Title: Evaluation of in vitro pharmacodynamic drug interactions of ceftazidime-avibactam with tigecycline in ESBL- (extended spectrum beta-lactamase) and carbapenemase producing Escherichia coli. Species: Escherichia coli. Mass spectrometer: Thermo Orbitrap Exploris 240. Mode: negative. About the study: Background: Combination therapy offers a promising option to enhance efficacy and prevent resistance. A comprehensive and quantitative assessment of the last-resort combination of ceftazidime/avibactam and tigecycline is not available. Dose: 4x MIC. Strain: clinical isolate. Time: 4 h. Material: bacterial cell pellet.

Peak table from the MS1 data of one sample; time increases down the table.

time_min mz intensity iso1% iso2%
0.07 251.1053 9.4e4 - -
0.07 227.1053 9.0e4 - -
0.07 224.0944 9.0e4 - -
0.08 107.0364 1.7e6 - -
0.08 145.0521 1.5e6 - -
0.08 130.0412 9.3e5 7 -
0.08 68.0143 8.6e5 - -
0.08 118.0412 7.9e5 - -
0.08 131.0365 7.5e5 - -
0.08 159.0678 7.1e5 - -
0.08 157.0522 6.7e5 - -
0.08 105.0460 5.9e5 - -
0.08 186.0788 5.6e5 - -
0.08 90.0098 3.6e5 - -
0.08 104.0256 2.6e5 - -
0.08 161.0835 2.6e5 - -
0.08 183.0678 1.7e5 - -
0.08 117.0209 1.5e5 - -
0.08 161.0471 1.3e5 - -
0.08 158.0474 1.2e5 - -
0.08 119.0363 1.1e5 - -
0.08 155.0366 9.9e4 - -
0.11 83.0251 1.6e6 - -
0.11 230.1049 7.1e4 - -
0.12 68.0143 4.2e5 - -
0.13 83.0251 1.2e6 - -
0.13 136.8634 6.8e4 - -
0.14 194.9060 1.6e6 - -
0.14 171.8321 1.3e5 - -
0.16 61.0182 2.0e6 - -
0.16 65.0145 1.4e6 - -
0.18 68.0143 6.6e5 - -
0.18 131.0365 5.9e5 - -
0.18 116.0256 3.2e5 - -
0.18 184.0631 1.8e5 - -
0.18 237.0896 1.3e5 - -
0.18 174.0787 1.2e5 - -
0.18 160.0519 1.2e5 - -
0.18 169.0522 1.2e5 - -
0.18 187.0628 1.2e5 - -
0.18 211.0739 1.1e5 - -
0.18 163.9085 1.0e5 - -
0.18 146.0362 9.3e4 - -
0.18 172.0712 7.3e4 - -
0.18 203.0941 7.3e4 - -
0.18 223.0739 7.3e4 - -
0.18 201.0784 7.1e4 - -
0.23 68.0143 4.2e5 - -
0.24 61.0183 1.9e6 - -
0.25 171.8319 1.3e5 - -
0.28 194.9060 1.7e6 - -
0.30 106.0412 2.0e6 - -
0.35 61.0182 2.1e6 - -
0.35 83.0252 2.0e6 - -
0.35 107.0381 8.7e4 - -
0.36 118.0412 3.3e5 7 -
0.36 148.0518 2.4e5 - -
0.36 66.0098 2.1e5 - -
0.36 90.0099 1.6e5 - -
0.36 104.0256 1.1e5 - -
0.36 211.0740 1.1e5 - -
0.39 83.0251 1.9e6 - -
0.40 124.0518 5.9e5 6 -
0.40 130.0412 4.5e5 - -
0.40 131.0365 3.3e5 - -
0.40 136.0518 2.3e5 - -
0.40 134.0362 2.2e5 - -
0.40 150.0675 2.1e5 - -
0.40 184.0631 2.1e5 - -
0.40 144.0569 2.0e5 - -
0.40 116.0256 1.4e5 - -
0.40 108.0205 1.0e5 - -
0.40 149.0471 1.0e5 - -
0.40 240.1006 7.2e4 - -
0.41 107.0364 1.1e6 - -
0.41 145.0521 7.7e5 - -
0.41 132.0569 6.4e5 - -
0.41 133.0521 4.3e5 - -
0.41 225.0896 3.2e5 - -
0.41 123.0565 2.7e5 - -
0.41 185.0835 2.6e5 - -
0.41 190.0737 2.0e5 - -
0.41 138.0674 2.0e5 - -
0.41 199.0739 8.9e4 - -
0.41 266.1161 8.5e4 - -
0.41 182.0474 7.3e4 - -
0.45 101.0609 7.0e5 - -
0.45 171.8321 1.7e5 - -
0.45 136.8634 7.4e4 - -
0.47 65.0145 1.2e6 - -
0.50 109.0408 1.8e6 - -
0.50 107.0364 1.5e6 - -
0.50 91.0302 1.4e6 - -
0.50 145.0522 1.2e6 - -
0.50 107.0445 9.4e5 - -
0.50 130.0412 8.5e5 - -
0.50 124.0518 8.4e5 - -
0.50 120.0569 6.9e5 - -
0.50 131.0365 6.6e5 - -
0.50 133.0521 6.6e5 - -
0.50 118.0412 6.1e5 - -
0.50 105.0460 5.0e5 - -
0.50 123.0565 4.4e5 - -
0.50 136.0518 3.9e5 - -
0.50 147.0678 3.8e5 - -
0.50 110.0361 3.7e5 - -
0.50 150.0675 3.4e5 - -
0.50 144.0569 3.4e5 - -
0.50 96.0568 3.1e5 - -
0.50 116.0256 3.0e5 - -
0.50 134.0725 2.5e5 - -
0.50 104.0256 2.2e5 - -
0.50 108.0568 1.8e5 - -
0.50 84.0285 1.2e5 - -
0.50 142.0413 1.2e5 - -
0.50 119.0252 8.4e4 - -
0.50 146.0362 8.2e4 - -
0.50 119.0616 8.1e4 - -
0.52 61.0182 2.1e6 - -
0.52 121.0295 7.8e4 - -
0.53 171.8319 1.2e5 - -
0.54 66.0098 4.1e5 - -
0.54 90.0099 3.4e5 - -
0.54 117.0207 1.0e5 - -
0.58 145.0521 2.3e6 7 2
0.58 107.0364 2.1e6 4 -
0.58 132.0569 1.6e6 - -
0.58 130.0412 1.4e6 8 -
0.58 124.0518 1.3e6 5 -
0.58 131.0365 1.1e6 - -
0.58 92.0255 1.1e6 3 6
0.58 157.0522 1.1e6 10 -
0.58 118.0412 1.0e6 - -
0.58 68.0143 1.0e6 - -
0.58 171.0679 1.0e6 10 -
0.58 120.0569 9.7e5 - -
0.58 133.0521 9.3e5 7 13
0.58 186.0787 8.3e5 10 -
0.58 159.0678 8.1e5 7 -
0.58 163.0628 7.3e5 - -
0.58 105.0460 6.8e5 - -
0.58 148.0518 6.7e5 - -
0.58 82.0299 6.0e5 - -
0.58 123.0566 5.7e5 - -
0.58 65.9986 5.6e5 - -
0.58 147.0678 5.3e5 - -
0.58 136.0518 5.1e5 - -
0.58 97.0408 5.1e5 - -
0.58 116.0256 5.1e5 - -
0.58 121.0521 5.1e5 - -
0.58 150.0675 5.0e5 - -
0.58 134.0362 5.0e5 - -
0.58 104.0256 4.8e5 - -
0.58 90.0098 4.5e5 - -
0.58 144.0569 4.5e5 - -
0.58 173.0835 4.4e5 7 -
0.58 198.0787 4.3e5 - -
0.58 110.0361 4.2e5 - -
0.58 138.0675 4.0e5 - -
0.58 172.0631 4.0e5 - -
0.58 134.0725 4.0e5 - -
0.58 122.0361 3.9e5 - -
0.58 96.0568 3.8e5 - -
0.58 66.0098 3.8e5 - -
0.58 67.0302 3.7e5 - -
0.58 95.0252 3.7e5 - -
0.58 107.0252 3.5e5 - -
0.58 146.0726 3.2e5 - -
0.58 177.0784 3.0e5 - -
0.58 175.0627 2.9e5 - -
0.58 200.0944 2.8e5 - -
0.58 225.0897 2.8e5 12 -
0.58 79.0302 2.8e5 - -
0.58 162.0675 2.7e5 - -
0.58 161.0835 2.6e5 - -
0.58 149.0471 2.6e5 - -
0.58 189.0784 2.5e5 - -
0.58 108.0568 2.5e5 - -
0.58 184.0631 2.3e5 - -
0.58 81.0459 2.3e5 - -
0.58 185.0835 2.2e5 - -
0.58 183.0678 2.2e5 - -
0.58 142.0413 2.1e5 - -
0.58 212.0944 2.1e5 - -
0.58 108.0204 2.0e5 - -
0.58 190.0737 2.0e5 - -
0.58 121.0409 2.0e5 - -
0.58 156.0569 1.9e5 - -
0.58 93.0095 1.8e5 - -
0.58 178.0624 1.8e5 - -
0.58 155.0366 1.8e5 - -
0.58 117.0208 1.7e5 - -
0.58 188.0945 1.7e5 - -
0.58 237.0896 1.7e5 - -
0.58 158.0474 1.7e5 - -
0.58 169.0522 1.7e5 - -
0.58 161.0471 1.7e5 - -
0.58 134.0600 1.7e5 - -
0.58 160.0519 1.6e5 - -
0.58 216.0893 1.6e5 - -
0.58 158.0726 1.5e5 - -
0.58 173.0471 1.5e5 - -
0.58 160.0631 1.5e5 - -
0.58 137.0358 1.4e5 - -
0.58 133.0409 1.4e5 - -
0.58 143.0365 1.3e5 - -
0.58 99.0201 1.2e5 - -
0.58 164.0832 1.2e5 - -
0.58 89.0146 1.2e5 - -
0.58 223.0740 1.2e5 - -
0.58 239.1053 1.2e5 - -
0.58 135.0202 1.2e5 - -
0.58 201.0783 1.1e5 - -
0.58 227.1053 1.1e5 - -
0.58 197.0835 1.1e5 - -
0.58 174.0674 1.0e5 - -
0.58 204.0893 1.0e5 - -
0.58 228.0893 1.0e5 - -
0.58 115.0303 1.0e5 - -
0.58 119.0252 9.9e4 - -
0.58 64.0193 9.9e4 - -
0.58 203.0941 9.9e4 - -
0.58 117.0460 9.4e4 - -
0.58 115.0514 9.3e4 - -
0.58 80.0255 9.2e4 - -
0.58 135.0678 9.0e4 - -
0.58 146.0362 9.0e4 - -
0.58 119.0616 8.9e4 - -
0.58 188.0580 8.8e4 - -
0.58 147.0315 8.3e4 - -
0.58 199.0739 8.2e4 - -
0.58 123.0678 8.0e4 - -
0.58 64.0068 7.8e4 - -
0.58 170.0475 7.8e4 - -
0.58 206.9328 7.5e4 - -
0.58 182.0475 7.5e4 - -
0.58 238.0850 7.3e4 - -
0.58 192.0780 7.0e4 - -
0.58 249.0897 7.0e4 - -
0.58 152.0467 7.0e4 - -
0.58 135.0314 7.0e4 - -
0.58 127.0515 6.9e4 - -
0.58 94.0411 6.9e4 - -
0.67 637.5355 1.6e6 51 12
0.67 569.4728 2.3e5 - -
0.67 641.0905 1.8e5 - -
0.67 227.1052 1.0e5 - -
0.68 567.5110 1.4e6 39 22
0.68 651.6050 8.1e5 45 31
0.68 581.5268 6.6e5 36 -
0.68 609.5579 5.8e5 37 43
0.68 489.2781 5.7e5 35 -
0.68 599.5300 4.0e5 - -
0.68 539.4796 4.0e5 - -
0.68 726.5585 3.9e5 - -
0.68 66.1720 3.9e5 - -
0.68 598.5165 3.6e5 - -
0.68 639.5204 3.5e5 65 -
0.68 213.0897 3.3e5 - -
0.68 637.5524 3.1e5 55 64
0.68 653.5365 2.9e5 48 -
0.68 452.3751 2.9e5 - -
0.68 625.5049 2.8e5 - -
0.68 697.5567 2.2e5 - -
0.68 485.0692 2.2e5 - -
0.68 205.0733 2.1e5 - -
0.68 597.5830 2.0e5 - -
0.68 444.3697 1.6e5 - -
0.68 156.0570 1.5e5 - -
0.68 529.4846 1.3e5 - -
0.69 535.5464 2.0e6 42 -
0.69 533.5305 1.5e6 37 12
0.69 165.0411 1.4e6 - -
0.69 313.0788 1.2e6 - -
0.69 366.3384 1.1e6 28 -
0.69 575.5774 1.0e6 40 -
0.69 571.4976 7.4e5 36 -
0.69 485.2829 7.3e5 34 -
0.69 396.2188 7.3e5 - -
0.69 435.4213 7.2e5 - -
0.69 471.4425 6.1e5 - -
0.69 485.4215 6.1e5 - -
0.69 443.3749 5.2e5 - -
0.69 617.6241 5.2e5 45 -
0.69 437.4369 5.1e5 - -
0.69 442.3906 4.4e5 - -
0.69 313.2863 4.3e5 - -
0.69 477.4681 4.1e5 - -
0.69 507.4785 4.1e5 - -
0.69 727.5650 3.8e5 44 -
0.69 443.2479 3.4e5 - -
0.69 549.5252 3.4e5 - -
0.69 236.1056 3.4e5 - -
0.69 715.5458 3.3e5 51 -
0.69 513.4890 3.3e5 - -
0.69 667.5454 3.2e5 66 -
0.69 555.5361 3.1e5 - -
0.69 479.4837 2.9e5 - -
0.69 505.4995 2.9e5 - -
0.69 487.4372 2.9e5 - -
0.69 443.4112 2.8e5 - -
0.69 527.4686 2.7e5 - -
0.69 519.5150 2.7e5 - -
0.69 441.3955 2.7e5 - -
0.69 626.5475 2.6e5 - -
0.69 352.3229 2.6e5 - -
0.69 427.4160 2.5e5 - -
0.69 483.4059 2.5e5 - -
0.69 543.4647 2.5e5 - -
0.69 591.5721 2.4e5 - -
0.69 369.3494 2.3e5 - -
0.69 384.3490 2.3e5 - -
0.69 501.4171 2.3e5 - -
0.69 485.4581 2.3e5 - -
0.69 513.4531 2.2e5 - -
0.69 701.5295 2.2e5 - -
0.69 499.4009 2.1e5 - -
0.69 525.4528 2.1e5 - -
0.69 166.0406 1.9e5 - -
0.69 547.5462 1.9e5 - -
0.69 609.5219 1.9e5 - -
0.69 396.3492 1.9e5 - -
0.69 561.5615 1.8e5 - -
0.69 497.4216 1.8e5 - -
0.69 385.3694 1.7e5 - -
0.69 315.0759 1.6e5 - -
0.70 465.4681 2.2e6 39 -
0.70 419.2305 1.8e6 23 -
0.70 417.3229 1.6e6 - -
0.70 351.3274 1.6e6 29 -
0.70 507.5148 1.4e6 31 -
0.70 577.5931 1.4e6 48 -
0.70 310.2755 1.1e6 - -
0.70 549.5617 1.1e6 43 -
0.70 242.1764 1.0e6 - -
0.70 428.3751 9.4e5 36 -
0.70 619.6402 8.5e5 41 -
0.70 395.3900 8.4e5 32 -
0.70 403.2356 8.3e5 - -
0.70 393.3747 8.3e5 29 -
0.70 401.3280 7.9e5 - -
0.70 381.2476 7.8e5 - -
0.70 157.1236 7.5e5 - -
0.70 379.3589 7.3e5 - -
0.70 591.6086 6.6e5 45 -
0.70 465.4318 6.5e5 - -
0.70 415.3072 6.4e5 - -
0.70 421.4057 6.0e5 - -
0.70 401.3643 4.7e5 - -
0.70 633.6554 4.5e5 - -
0.70 661.6869 4.5e5 - -
0.70 412.3802 4.0e5 - -
0.70 296.2597 3.7e5 - -
0.70 429.3953 3.7e5 - -
0.70 463.4525 3.6e5 - -
0.70 387.3489 3.5e5 - -
0.70 425.3642 3.4e5 - -
0.70 429.3594 3.1e5 - -
0.70 414.3597 3.1e5 - -
0.70 400.3438 3.0e5 - -
0.70 459.3699 2.9e5 - -
0.70 441.3593 2.8e5 - -
0.70 343.3222 2.7e5 - -
0.70 471.4055 2.6e5 - -
0.70 459.4062 2.6e5 - -
0.70 338.3069 2.6e5 - -
0.70 247.1705 2.6e5 - -
0.70 445.3540 2.5e5 - -
0.70 521.5307 2.5e5 - -
0.70 659.6711 2.4e5 - -
0.70 427.3437 2.4e5 - -
0.70 314.0781 2.3e5 - -
0.70 463.4163 2.2e5 - -
0.70 282.2441 2.2e5 - -
0.70 415.3436 1.9e5 - -
0.70 469.3905 1.8e5 - -
0.70 443.3382 1.8e5 - -
0.70 328.2862 1.7e5 - -
0.71 453.3955 1.1e6 34 -
0.71 372.3126 1.0e6 - -
0.71 423.3850 8.4e5 - -
0.71 714.5789 6.2e5 - -
0.71 408.2066 4.9e5 - -
0.71 386.3284 4.8e5 - -
0.71 359.2809 4.4e5 - -
0.71 401.2914 4.3e5 - -
0.71 412.3438 3.5e5 - -
0.71 437.4008 3.2e5 - -
0.71 700.5634 3.1e5 - -
0.71 455.3748 2.3e5 - -
0.71 410.2035 2.0e5 - -
0.72 309.2803 1.9e6 23 -
0.72 353.3431 1.5e6 28 -
0.72 349.2423 1.3e6 - -
0.72 406.2356 1.1e6 17 -
0.72 389.2916 9.6e5 - -
0.72 408.2148 6.9e5 - -
0.72 435.3153 6.9e5 - -
0.72 320.1618 6.3e5 - -
0.72 382.2973 5.8e5 - -
